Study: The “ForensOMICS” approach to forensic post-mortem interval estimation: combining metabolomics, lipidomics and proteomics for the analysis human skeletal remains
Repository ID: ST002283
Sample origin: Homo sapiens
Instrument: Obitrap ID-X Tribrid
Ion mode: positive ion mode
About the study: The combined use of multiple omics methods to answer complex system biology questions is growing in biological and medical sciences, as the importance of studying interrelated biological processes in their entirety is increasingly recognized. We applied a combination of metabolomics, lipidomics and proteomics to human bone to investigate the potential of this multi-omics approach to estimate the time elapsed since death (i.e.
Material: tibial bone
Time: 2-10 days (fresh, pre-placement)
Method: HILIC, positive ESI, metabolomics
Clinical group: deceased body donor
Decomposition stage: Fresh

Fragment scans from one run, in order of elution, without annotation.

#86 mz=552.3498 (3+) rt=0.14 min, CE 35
strong (>30%): 173.4581 177.1113 199.1243 283.1739 535.4548
medium (5-30%): 221.1377 321.6664 347.5139 473.2150 527.6376 779.5486 795.7698 873.2787 990.8664

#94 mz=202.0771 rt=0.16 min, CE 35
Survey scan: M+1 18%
strong (>30%): 202.0769
weak (<5%): 58.9016 71.0257 90.8597 93.9793

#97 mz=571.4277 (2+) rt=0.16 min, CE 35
strong (>30%): 133.0853 173.4563 177.1114
medium (5-30%): 117.0905 134.0888 173.4655 199.1248 221.1373 243.8168 246.8349 750.9309 861.6631 932.7025 941.9526

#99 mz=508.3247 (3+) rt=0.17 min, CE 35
strong (>30%): 133.0852 173.4562 173.4657 177.1115 221.1378 491.4293
medium (5-30%): 283.1744 366.7550 368.9966 416.8187 463.3987 720.7554 1090.8977 1142.2277

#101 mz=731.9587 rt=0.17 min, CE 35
strong (>30%): 89.0599 133.0860 177.1124
medium (5-30%): 83.0102 109.9372 109.9736 401.9265 619.2814

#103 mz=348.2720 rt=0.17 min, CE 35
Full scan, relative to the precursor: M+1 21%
strong (>30%): 93.0363 106.9164 230.2110 280.2646

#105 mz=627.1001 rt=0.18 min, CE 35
strong (>30%): 89.0593 135.1064 154.1128 190.0774 447.7296

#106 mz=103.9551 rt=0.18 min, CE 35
strong (>30%): 58.0649 59.8901 60.0805 62.9287 86.8819

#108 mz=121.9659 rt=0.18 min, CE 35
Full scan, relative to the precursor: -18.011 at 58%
strong (>30%): 80.0488 94.0646 95.0830

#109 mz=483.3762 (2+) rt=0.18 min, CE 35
strong (>30%): 133.0852 173.4548 173.4633
medium (5-30%): 173.4491 173.4697 177.1114 225.8842 239.1485 425.0474 524.2594 547.3366 625.7693 717.9295 876.3749

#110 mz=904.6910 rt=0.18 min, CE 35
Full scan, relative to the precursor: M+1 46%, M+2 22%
strong (>30%): 96.9312 101.1305 109.1415 122.1656 133.0852 236.1254 241.0273 332.6830 404.1373 411.0055 565.7903 657.9990 770.4205 813.0654

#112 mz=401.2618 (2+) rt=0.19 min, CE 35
strong (>30%): 89.0592 133.0856 147.3372 147.3466 147.3565 147.3657 147.3737 173.4589 179.3392 195.2813 314.2099 349.1359 578.4404 682.1626

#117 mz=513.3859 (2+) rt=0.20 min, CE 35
strong (>30%): 133.0854 147.2253 153.3145 166.1151 173.4573 185.0516 199.6264 210.0535 211.8193 275.5396 288.9994 317.2523 420.3222 592.3718

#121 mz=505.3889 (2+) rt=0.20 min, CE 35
strong (>30%): 133.0853 173.4565 173.4655 177.1114 221.1375 362.2205
medium (5-30%): 155.0988 199.1245 234.9639 283.1740 419.3026 502.0513 591.3595 635.3819

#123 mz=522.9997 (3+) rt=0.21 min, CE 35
strong (>30%): 133.0852 173.4579
medium (5-30%): 141.7353 154.8023 172.1722 177.1115 199.1247 208.1636 221.1372 225.8119 243.1512 244.9335 290.1726 1455.7799

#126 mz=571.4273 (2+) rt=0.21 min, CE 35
strong (>30%): 133.0852 173.4618 177.1117
medium (5-30%): 134.0888 199.1247 221.1374 259.2250 283.1744 286.0259 353.2161 378.9328 427.4893 563.9163 811.2871

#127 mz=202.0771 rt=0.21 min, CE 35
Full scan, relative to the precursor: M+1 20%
strong (>30%): 202.0769
medium (5-30%): 173.4601
weak (<5%): 57.0694 57.8505 62.3106 75.5215 86.4411 95.3396 102.2596 114.6075 121.0307 162.4274 173.4671

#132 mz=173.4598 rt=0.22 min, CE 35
strong (>30%): 83.0423 112.0850 122.8524 142.9800

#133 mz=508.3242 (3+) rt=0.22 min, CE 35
strong (>30%): 133.0853 173.4559 173.4654 177.1113 491.4292
medium (5-30%): 149.1236 199.1241 229.6992 257.1099 289.3761 300.2208 426.6175 539.6888 1078.3970

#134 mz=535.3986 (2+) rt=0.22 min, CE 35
strong (>30%): 173.4628
medium (5-30%): 133.0852 145.5678 173.4538 177.1112 214.3173 221.1368 344.2834 354.8635 502.9140 509.1419 875.2740 992.0239 1016.6443

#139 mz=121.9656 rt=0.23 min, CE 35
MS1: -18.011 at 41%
strong (>30%): 80.9441 94.0645

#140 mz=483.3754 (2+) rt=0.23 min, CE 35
strong (>30%): 133.0853 173.4598
medium (5-30%): 183.8736 187.2278 201.2000 204.3414 251.8121 283.1743 340.2084 409.5204 424.3790 466.8860 668.9965 760.1218

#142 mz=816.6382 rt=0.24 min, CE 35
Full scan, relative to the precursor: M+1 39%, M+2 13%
strong (>30%): 89.0591 101.8563 109.1139 128.8360 171.1039 239.7578 239.8468 249.2137 466.4516 513.2857 545.3412 666.7236

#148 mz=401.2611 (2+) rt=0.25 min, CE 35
strong (>30%): 147.3530 147.3622 147.3721 147.3812 173.4590 202.2388 231.9714 352.2233 389.4903 416.8472 418.2777 494.0829 504.4361 676.1136

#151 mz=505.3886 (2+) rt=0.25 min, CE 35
strong (>30%): 133.0853 173.4615 177.1113
medium (5-30%): 149.7378 199.1233 221.1372 269.3331 274.0807 283.1725 311.9841 362.2212 515.7859 608.3879 889.3740

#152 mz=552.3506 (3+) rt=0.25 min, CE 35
strong (>30%): 173.4594 535.4542
medium (5-30%): 143.9012 161.7689 177.1111 178.4474 194.7470 199.1243 221.1369 221.2517 243.1509 279.2566 283.1726 634.4268

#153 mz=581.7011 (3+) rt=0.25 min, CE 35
strong (>30%): 173.4603
medium (5-30%): 197.2279 208.3659 211.0435 218.1401 221.1374 310.0384 342.0139 797.4970 872.5315 1126.2896 1435.5513 1489.5094 1697.8036

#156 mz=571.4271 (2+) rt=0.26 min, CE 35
strong (>30%): 133.0851 173.4579
medium (5-30%): 177.1109 192.9552 287.1146 300.3250 315.0277 336.4103 366.6069 625.5839 686.2222 751.2939 814.6334 1046.2817

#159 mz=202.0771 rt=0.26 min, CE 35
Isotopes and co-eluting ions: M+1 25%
strong (>30%): 202.0767
weak (<5%): 76.0971 87.0095 98.9527 149.1671 178.9498

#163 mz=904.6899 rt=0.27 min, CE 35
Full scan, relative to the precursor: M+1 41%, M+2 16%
strong (>30%): 96.8876 177.1105 225.2652 275.0386 283.9934 329.0693 630.2480 725.2619 761.8723

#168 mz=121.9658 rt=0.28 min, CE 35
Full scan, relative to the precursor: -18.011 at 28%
strong (>30%): 65.0545 93.0568 94.0647 104.9038

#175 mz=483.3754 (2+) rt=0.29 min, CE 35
strong (>30%): 173.4545 173.4640
medium (5-30%): 130.7453 133.0852 135.8709 136.5183 149.1172 162.4044 164.2779 224.6197 326.0579 357.2910 549.2670 900.0908

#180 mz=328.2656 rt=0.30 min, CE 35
strong (>30%): 75.0256 93.0361 98.9836 117.0725
medium (5-30%): 89.0592 90.0952 90.9556 219.7661 224.0461 231.0023 295.0668 295.3577

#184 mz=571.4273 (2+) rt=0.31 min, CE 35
strong (>30%): 133.0853 173.4626 177.1114
medium (5-30%): 205.4035 221.1379 221.6391 226.6888 236.4574 260.5989 263.9062 387.8456 428.7624 563.9126 589.8392

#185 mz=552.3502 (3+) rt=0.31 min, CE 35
strong (>30%): 173.4563 173.4655 177.1112
medium (5-30%): 186.7006 255.7632 348.9874 495.3360 509.7358 519.1406 535.4540 1067.5192 1197.6687 1524.3003 1536.2275

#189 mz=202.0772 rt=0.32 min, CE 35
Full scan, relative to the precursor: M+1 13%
strong (>30%): 202.0769
weak (<5%): 52.9962 57.0505 78.0831

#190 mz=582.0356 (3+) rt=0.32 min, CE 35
strong (>30%): 173.4585
medium (5-30%): 177.1112 241.8853 317.4016 329.3931 481.5857 551.3282 941.5394 941.6469 1248.7216 1319.2375 1416.4724 1635.4764

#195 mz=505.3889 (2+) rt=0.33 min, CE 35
strong (>30%): 133.0852 173.4564 177.1111 199.1246 362.2216
medium (5-30%): 173.4655 221.1371 283.1738 360.9100 362.7218 591.3555 625.5997 630.7502 686.9188

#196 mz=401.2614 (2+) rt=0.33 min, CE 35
strong (>30%): 173.4583
medium (5-30%): 89.0593 120.3296 124.9400 133.0850 168.1583 200.8902 235.1687 336.2011 491.3626 552.2902 634.9409 726.3956 739.5723

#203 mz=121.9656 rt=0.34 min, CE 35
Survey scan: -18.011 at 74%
strong (>30%): 72.0888 80.0494 85.9440

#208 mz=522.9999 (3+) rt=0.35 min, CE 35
strong (>30%): 133.0854 173.4546 173.4634
medium (5-30%): 168.5272 177.1111 221.1374 244.4228 267.7221 338.2469 487.8487 753.5524 849.1681 1215.4646 1315.9742

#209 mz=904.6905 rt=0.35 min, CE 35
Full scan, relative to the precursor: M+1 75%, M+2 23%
strong (>30%): 173.4586
medium (5-30%): 97.7977 114.5192 127.5102 142.6079 191.5409 245.4071 246.7980 278.9706 393.5394 518.3217

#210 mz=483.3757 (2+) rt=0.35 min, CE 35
strong (>30%): 133.0852 173.4637 177.1114
medium (5-30%): 169.8958 192.2596 195.3020 252.2437 283.1747 325.1335 340.2089 459.2761 512.9556 539.8635 775.3374

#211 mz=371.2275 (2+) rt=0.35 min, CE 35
strong (>30%): 144.7461 147.3413 147.3517 147.3612 147.3714 152.5169 173.4599 240.2621 256.9385 284.7355 292.9698 355.0710 708.6187 717.6467

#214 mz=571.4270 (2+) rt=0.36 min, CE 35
strong (>30%): 133.0853 173.4547 173.4642 177.1114
medium (5-30%): 124.0802 182.1569 221.1380 287.7108 341.3390 400.6145 452.6870 547.7493 617.5878 1122.6110

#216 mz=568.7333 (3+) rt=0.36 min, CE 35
strong (>30%): 147.3367 147.3438 147.3524 147.3615 147.3687 173.4624 177.1113 222.8293 240.1987 324.1678 342.6681 471.1492 551.4496 735.6886

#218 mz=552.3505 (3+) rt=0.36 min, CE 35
strong (>30%): 173.4547 173.4641 535.4544
medium (5-30%): 177.1118 221.1371 239.0632 283.1740 586.0195 693.9067 746.7494 840.0255 937.1790 1345.8218 1547.8389

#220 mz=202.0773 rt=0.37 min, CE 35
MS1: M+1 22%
strong (>30%): 202.0769
weak (<5%): 57.9634 67.9102 107.9428 119.0390 122.0661 127.0403

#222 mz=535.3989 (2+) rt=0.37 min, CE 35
strong (>30%): 133.0851 147.3328 147.3412 147.3507 147.3610 147.3696 173.4608 177.1119 302.8583 471.7931 472.2566 644.9973 651.3067 790.7098

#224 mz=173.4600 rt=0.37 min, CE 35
strong (>30%): 69.9209 74.9890 77.8736 80.8692 91.0860 97.9552 136.1323 150.1640

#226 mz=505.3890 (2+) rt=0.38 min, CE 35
strong (>30%): 133.0852 173.4544 173.4639 177.1116
medium (5-30%): 128.6682 186.1650 271.2968 281.2932 317.8293 319.4261 474.8774 477.4161 515.4531 766.4092

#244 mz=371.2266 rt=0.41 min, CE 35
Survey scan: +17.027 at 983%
strong (>30%): 173.4573
medium (5-30%): 74.3743 84.7039 97.4075 118.4787 133.2189 173.4664 185.5368 195.5194 248.9074 268.2639 314.1389

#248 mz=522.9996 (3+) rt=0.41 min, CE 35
strong (>30%): 133.0854 173.4542 173.4636 177.1117
medium (5-30%): 156.7046 198.3696 214.2466 221.1378 251.7213 262.5887 272.4520 576.9797 665.4236 1225.4849

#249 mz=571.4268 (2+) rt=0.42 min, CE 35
strong (>30%): 133.0853 173.4568 177.1113
medium (5-30%): 117.0902 173.4659 221.1376 274.6590 279.7719 341.7696 596.5937 651.7060 710.7205 1008.6479 1113.0621

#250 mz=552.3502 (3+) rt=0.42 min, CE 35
strong (>30%): 173.4579 535.4551
medium (5-30%): 173.4672 177.1118 199.1245 283.1742 390.0958 795.7795 821.3540 844.4075 970.4401 1057.8937 1150.2157 1426.7643

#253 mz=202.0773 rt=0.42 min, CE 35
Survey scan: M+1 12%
strong (>30%): 202.0769
weak (<5%): 78.0538 154.0619 156.1238 156.8204

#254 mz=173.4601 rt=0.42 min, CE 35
strong (>30%): 173.4594
medium (5-30%): 51.3874 55.6376 64.0459 68.7721 75.4831 76.8987 76.9014 96.1430 96.6874 100.6931 149.2061

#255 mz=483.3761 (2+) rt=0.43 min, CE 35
strong (>30%): 133.0852 173.4618 177.1115 283.1742
medium (5-30%): 167.6233 225.2770 227.6876 257.0722 282.1942 424.1590 479.2391 495.0433 601.2063 762.7551

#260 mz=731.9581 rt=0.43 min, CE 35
strong (>30%): 89.0599 133.0860
medium (5-30%): 87.0441 105.0425 235.2536 304.3263 388.8313 477.1189 490.8686 602.9358

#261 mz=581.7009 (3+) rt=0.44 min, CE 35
strong (>30%): 173.4559 173.4655 177.1113
medium (5-30%): 201.3683 221.1371 235.3378 282.2783 295.5985 386.7954 537.5325 573.5651 597.0876 1258.8353 1410.4746

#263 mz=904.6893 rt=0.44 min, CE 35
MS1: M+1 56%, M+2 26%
strong (>30%): 140.7513 147.3397 147.3593 147.3687 147.3764 173.4571 177.1108 182.5592 187.6845 204.7262 209.4206 228.8178 288.4993 342.6136

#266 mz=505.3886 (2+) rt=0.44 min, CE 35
strong (>30%): 133.0853 173.4583 177.1114 221.1374 362.2218
medium (5-30%): 133.9379 149.0723 170.2276 181.7609 189.9060 229.0359 238.3362 257.6897 341.3404

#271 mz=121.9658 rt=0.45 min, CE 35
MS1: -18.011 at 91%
strong (>30%): 80.0491 106.8831

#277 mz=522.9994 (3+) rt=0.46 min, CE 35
strong (>30%): 133.0852 173.4580
medium (5-30%): 170.0233 185.0968 189.4835 226.0478 232.5406 237.1357 313.8518 325.1430 447.0333 475.8628 630.4847 840.5630

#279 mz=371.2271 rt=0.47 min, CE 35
strong (>30%): 89.0591 116.0203 117.1135 166.1543 197.0230

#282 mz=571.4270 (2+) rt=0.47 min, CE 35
strong (>30%): 133.0853 173.4599
medium (5-30%): 171.5119 177.1113 181.7105 202.4707 221.1382 406.1166 414.0140 428.7619 446.5477 487.5638 563.4170 905.6927

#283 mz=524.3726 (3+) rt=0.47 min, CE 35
strong (>30%): 133.0854 173.4543 173.4638 507.4227
medium (5-30%): 312.3900 339.7934 344.3833 728.9945 820.9482 1038.2645 1210.6053 1290.3916 1384.5903 1491.6575

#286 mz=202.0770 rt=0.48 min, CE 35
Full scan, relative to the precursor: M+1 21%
strong (>30%): 202.0770
medium (5-30%): 147.3490 147.3580 147.3782 173.4592
weak (<5%): 57.2856 59.4026 59.6457 81.2078 81.7333 85.0679 94.0023 147.3670 149.8027

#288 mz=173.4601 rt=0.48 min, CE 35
strong (>30%): 66.6560 72.6314 113.6635 137.1698 160.4742 173.4638
medium (5-30%): 50.7467 50.7560 51.0156 104.6784 120.3795

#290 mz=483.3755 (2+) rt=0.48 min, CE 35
strong (>30%): 133.0852 173.4545 173.4638 221.1370 283.1745 340.2088
medium (5-30%): 111.8931 174.0976 183.0463 251.9386 261.1638 298.8073 313.2148 695.9089

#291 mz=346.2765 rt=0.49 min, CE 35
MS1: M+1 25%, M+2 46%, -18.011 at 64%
strong (>30%): 93.0362 117.0726 304.2296
medium (5-30%): 75.0258 77.9728 107.0078 120.0330 217.7574 260.0032 263.8410 287.7510

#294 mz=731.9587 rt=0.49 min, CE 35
strong (>30%): 89.0599 133.0863
medium (5-30%): 84.0316 198.0520 214.9096 316.1816 552.7578 632.4948

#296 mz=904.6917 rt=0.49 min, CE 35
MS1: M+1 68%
strong (>30%): 108.0805 133.0849 135.1275 184.9949 187.0224 533.9802

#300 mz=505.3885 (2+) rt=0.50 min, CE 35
strong (>30%): 133.0852 173.4572 177.1111
medium (5-30%): 173.4663 177.8702 194.2277 194.5572 225.3905 243.1508 303.5689 362.2217 497.0642 591.3563 963.4085

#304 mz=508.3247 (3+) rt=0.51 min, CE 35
strong (>30%): 133.0853 491.4292 995.1977
medium (5-30%): 173.4561 173.4630 177.1111 179.1612 195.1706 255.5224 293.0692 771.4442 795.6998 878.4934 1324.9900

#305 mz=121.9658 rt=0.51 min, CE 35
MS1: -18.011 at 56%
strong (>30%): 62.8865 67.8827 70.9139 90.0550 93.0568 94.0646 96.0262

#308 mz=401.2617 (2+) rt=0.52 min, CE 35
strong (>30%): 89.0593 133.0853 147.3352 147.3441 147.3539 147.3632 147.3732 173.4570 181.9325 206.4632 254.3385 389.8810 435.2514 701.4932

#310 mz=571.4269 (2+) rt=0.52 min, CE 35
strong (>30%): 133.0852 173.4595
medium (5-30%): 111.9846 117.7164 152.9976 165.5433 170.9540 177.1109 323.7819 509.2587 946.6600 969.8984 974.7538 1018.0043

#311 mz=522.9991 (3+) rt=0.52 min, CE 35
strong (>30%): 133.0852 173.4621
medium (5-30%): 138.9573 177.1115 177.6241 186.7220 199.1246 221.1379 256.8374 262.2753 348.4810 902.4246 917.4893 1491.6869

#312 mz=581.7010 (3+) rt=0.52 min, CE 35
strong (>30%): 173.4587 282.2777
medium (5-30%): 177.1118 209.1776 221.1390 281.2941 299.3051 506.1152 537.5336 585.2125 735.6889 771.4418 823.4775 1189.7396

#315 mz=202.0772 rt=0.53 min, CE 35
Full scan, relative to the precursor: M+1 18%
strong (>30%): 202.0770
medium (5-30%): 173.4604
weak (<5%): 56.1529 56.8720 58.8533 59.7761 62.6679 66.5162 72.6410 83.2738 85.9439 146.5797

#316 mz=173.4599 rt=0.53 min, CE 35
strong (>30%): 65.0757 91.9272 93.0802 146.0868

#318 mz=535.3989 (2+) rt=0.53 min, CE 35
strong (>30%): 173.4591
medium (5-30%): 133.0853 248.3102 248.3242 262.3445 271.5582 298.5676 403.8159 471.7942 489.8049 546.3791 656.4330 932.7162 938.9211

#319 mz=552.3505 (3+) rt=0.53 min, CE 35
strong (>30%): 147.3390 147.3474 147.3565 147.3656 173.4573 173.4641 177.1114 221.1368 464.5238 530.1782 535.4533 631.1021 903.5046 1118.5322

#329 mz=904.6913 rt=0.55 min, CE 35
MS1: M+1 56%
strong (>30%): 133.0854 178.8606 226.9034 315.0412 443.9381 586.7061 822.3849 888.6646

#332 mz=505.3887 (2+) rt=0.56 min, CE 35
strong (>30%): 133.0852 173.4559 173.4654 177.1112 199.1247 221.1376 362.2210
medium (5-30%): 265.1638 283.1742 450.3741 487.1039 547.3323 766.6355 939.5822

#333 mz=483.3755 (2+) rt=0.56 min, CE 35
strong (>30%): 133.0852 173.4625
medium (5-30%): 114.6991 126.7665 130.0957 131.7612 136.9179 162.2696 173.4542 177.1110 238.3835 242.1119 283.1745 431.0589

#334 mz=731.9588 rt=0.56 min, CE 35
strong (>30%): 87.0442 89.0602 133.0864 177.1127
medium (5-30%): 182.2197 201.8801 238.9534 284.9853 350.7646 377.1093 409.8402 442.9995 559.5432 651.9603

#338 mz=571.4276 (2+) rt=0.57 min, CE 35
strong (>30%): 133.0852 173.4611 177.1111 199.1245 428.7601
medium (5-30%): 117.0903 168.0625 194.3925 221.1375 243.7049 339.2909 563.4142 697.4402 1081.3273

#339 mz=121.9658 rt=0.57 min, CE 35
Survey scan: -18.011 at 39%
strong (>30%): 63.9437 106.9030 108.0239

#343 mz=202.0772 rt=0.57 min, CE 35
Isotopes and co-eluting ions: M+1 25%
strong (>30%): 202.0770
weak (<5%): 90.9295 109.8834 159.9221
